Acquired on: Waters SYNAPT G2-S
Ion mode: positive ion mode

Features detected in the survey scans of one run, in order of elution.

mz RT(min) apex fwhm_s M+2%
333.152 13.15 3.5e2 32 -
666.819 13.23 2.3e3 15 -
232.896 13.23 2.2e3 76 -
368.870 13.23 1.8e3 15 -
708.804 13.23 1.5e3 15 -
248.870 13.23 1.5e3 28 -
436.857 13.23 1.5e3 32 -
274.872 13.23 1.3e3 15 -
190.912 13.23 1.2e3 15 -
259.915 13.23 1.1e3 32 -
384.844 13.23 1.1e3 24 -
234.893 13.23 1.1e3 68 -
260.897 13.23 1.1e3 15 -
640.820 13.23 1.1e3 15 -
244.924 13.23 1.0e3 20 -
844.778 13.23 1.0e3 15 -
452.830 13.23 9.7e2 17 -
624.843 13.23 9.5e2 15 -
614.808 13.23 9.2e2 15 -
112.896 13.23 9.1e2 91 -
139.914 13.23 9.0e2 48 -
250.867 13.23 8.8e2 25 -
123.941 13.23 7.9e2 32 -
556.857 13.23 7.8e2 15 -
520.818 13.23 7.3e2 15 -
479.849 13.23 7.0e2 28 -
488.869 13.23 7.0e2 15 -
667.831 13.23 6.3e2 28 -
134.071 13.23 5.1e2 81 -
343.876 13.23 4.5e2 45 -
426.827 13.23 4.1e2 35 -
179.117 13.23 3.9e2 68 -
386.842 13.23 3.8e2 104 -
498.898 13.29 2.5e3 12 -
310.912 13.29 2.5e3 15 -
838.836 13.29 2.4e3 12 -
702.860 13.29 2.4e3 12 -
802.795 13.29 2.2e3 15 -
598.834 13.29 2.2e3 12 -
105.954 13.29 2.1e3 136 -
294.938 13.29 1.8e3 15 -
352.896 13.29 1.6e3 20 -
420.883 13.29 1.6e3 20 -
447.900 13.29 1.6e3 15 -
750.783 13.29 1.5e3 12 -
463.874 13.29 1.3e3 20 -
326.886 13.29 1.3e3 20 -
792.768 13.29 1.2e3 15 -
760.817 13.29 1.2e3 12 -
146.980 13.29 1.1e3 169 -
692.830 13.29 1.1e3 12 -
478.833 13.29 1.1e3 24 -
656.792 13.29 1.1e3 12 -
724.781 13.29 1.1e3 20 -
546.822 13.29 8.7e2 12 -
410.849 13.29 8.6e2 24 -
438.852 13.29 7.8e2 24 -
178.122 13.29 7.0e2 32 -
698.772 13.29 6.4e2 24 -
124.922 13.29 6.2e2 15 -
642.814 13.29 6.1e2 20 -
380.899 13.29 5.7e2 32 -
531.860 13.29 5.6e2 15 -
808.739 13.29 5.5e2 20 -
336.837 13.29 5.0e2 24 -
422.880 13.29 4.5e2 60 -
164.143 13.29 4.5e2 84 -
148.112 13.29 4.3e2 269 -
320.862 13.29 3.8e2 99 -
824.790 13.29 3.5e2 15 -
100.112 13.35 2.4e3 20 -
144.081 13.35 1.5e3 25 -
107.060 13.35 7.8e2 33 -
149.082 13.35 7.2e2 157 -
133.063 13.43 1.7e3 20 -
143.959 13.43 1.5e3 13 -
145.954 13.43 8.0e2 21 -
241.884 13.49 2.4e3 12 -
197.916 13.49 2.2e3 16 -
213.889 13.49 1.8e3 16 -
116.973 13.49 1.1e3 16 -
225.911 13.49 1.1e3 16 -
123.954 13.49 3.9e2 20 -
107.960 13.49 3.8e2 20 -
121.958 13.57 6.1e2 23 -
139.963 13.57 5.7e2 47 -
100.932 13.57 4.2e2 32 -
291.863 13.57 4.1e2 44 -
110.969 13.57 3.8e2 20 -
153.949 13.57 3.1e2 16 -
131.974 13.57 2.9e2 24 -
111.968 13.63 1.7e3 44 -
115.979 13.63 7.4e2 23 -
160.964 13.63 6.0e2 39 -
246.861 13.63 5.4e2 41 -
260.889 13.63 4.4e2 36 -
193.930 13.70 7.2e2 20 -
127.979 13.70 6.0e2 28 -
104.958 13.70 3.8e2 24 -
154.990 13.70 3.0e2 32 -
220.112 13.70 2.5e2 36 -
172.977 13.76 2.0e3 47 -
201.887 13.76 1.4e3 64 -
191.932 13.76 1.0e3 23 -
192.921 13.76 6.4e2 59 -
263.869 13.76 5.0e2 47 -
220.928 13.76 3.9e2 68 -
104.009 13.76 3.0e2 28 -
280.095 13.76 2.3e2 64 -
331.843 13.76 2.2e2 70 -
101.940 13.82 1.1e3 52 -
234.862 13.82 1.1e3 55 -
258.886 13.82 8.9e2 36 -
412.760 13.82 5.8e2 43 -
138.961 13.82 5.8e2 31 -
295.834 13.82 5.8e2 36 -
149.956 13.82 5.5e2 23 -
192.935 13.82 5.4e2 32 -
325.864 13.82 4.0e2 47 -
168.924 13.82 4.0e2 28 -
155.962 13.82 3.7e2 72 -
173.870 13.82 3.2e2 28 -
347.815 13.82 3.1e2 44 -
261.916 13.82 3.1e2 44 -
129.981 13.82 3.0e2 64 -
211.933 13.82 2.9e2 60 -
134.942 13.82 2.9e2 44 -
162.938 13.82 2.8e2 20 -
341.842 13.82 2.5e2 31 -
259.857 13.82 2.4e2 39 -
128.951 13.82 2.4e2 23 -
127.458 13.82 2.3e2 20 -
244.900 13.82 2.2e2 31 -
231.896 13.82 2.1e2 35 -
249.398 13.82 1.5e2 31 -
131.951 13.90 1.8e3 55 -
279.864 13.90 1.4e3 75 -
275.888 13.90 1.3e3 55 -
135.992 13.90 1.0e3 43 -
193.916 13.90 9.2e2 28 -
219.898 13.90 9.1e2 52 -
348.886 13.90 5.7e2 70 -
151.946 13.90 4.8e2 24 -
196.410 13.90 4.6e2 47 -
240.392 13.90 4.0e2 31 -
201.926 13.90 4.0e2 28 -
210.408 13.90 3.9e2 24 -
259.892 13.90 3.8e2 51 -
171.419 13.90 3.4e2 20 -
115.940 13.90 3.1e2 21 -
183.956 13.90 3.1e2 28 -
293.855 13.90 3.1e2 39 -
489.732 13.90 2.9e2 24 -
157.897 13.90 2.8e2 31 -
205.416 13.90 2.2e2 28 -
262.857 13.95 2.1e3 35 -
218.867 13.95 9.5e2 35 -
217.859 13.95 7.5e2 39 -
210.941 13.95 5.4e2 28 -
136.462 13.95 4.6e2 28 -
149.928 13.95 3.5e2 24 -
177.958 13.95 3.3e2 39 -
234.942 13.95 3.3e2 35 -
183.933 13.95 3.0e2 52 -
409.758 13.95 2.8e2 39 -
367.892 13.95 2.5e2 28 -
129.955 13.95 1.9e2 32 -
138.989 14.03 1.3e3 39 -
411.755 14.03 1.2e3 35 -
197.910 14.03 6.8e2 35 -
408.852 14.03 6.0e2 44 -
173.982 14.03 5.8e2 32 -
335.855 14.03 3.8e2 40 -
453.782 14.03 3.3e2 39 -
260.862 14.03 3.2e2 62 -
232.867 14.03 3.1e2 21 -
227.950 14.03 2.7e2 44 -
231.959 14.03 2.7e2 28 -
180.425 14.03 2.3e2 31 -
183.929 14.03 1.9e2 28 -
300.821 14.03 1.8e2 24 -
140.972 14.03 1.5e2 21 -
192.930 14.09 1.0e3 51 -
194.929 14.09 9.2e2 47 -
445.801 14.09 5.1e2 31 -
309.851 14.09 3.8e2 28 -
311.837 14.09 3.5e2 47 -
169.916 14.09 3.3e2 36 -
280.867 14.09 3.2e2 44 -
264.344 14.09 3.1e2 39 -
294.892 14.09 1.7e2 43 -
369.831 14.17 3.2e2 39 -
233.878 14.17 2.5e2 51 -
185.883 14.17 2.4e2 47 -
337.858 14.17 2.2e2 55 -
127.970 14.17 2.0e2 32 -
207.943 14.17 1.9e2 23 -
238.937 14.22 4.8e2 49 -
308.862 14.22 4.7e2 31 -
165.922 14.22 4.3e2 67 -
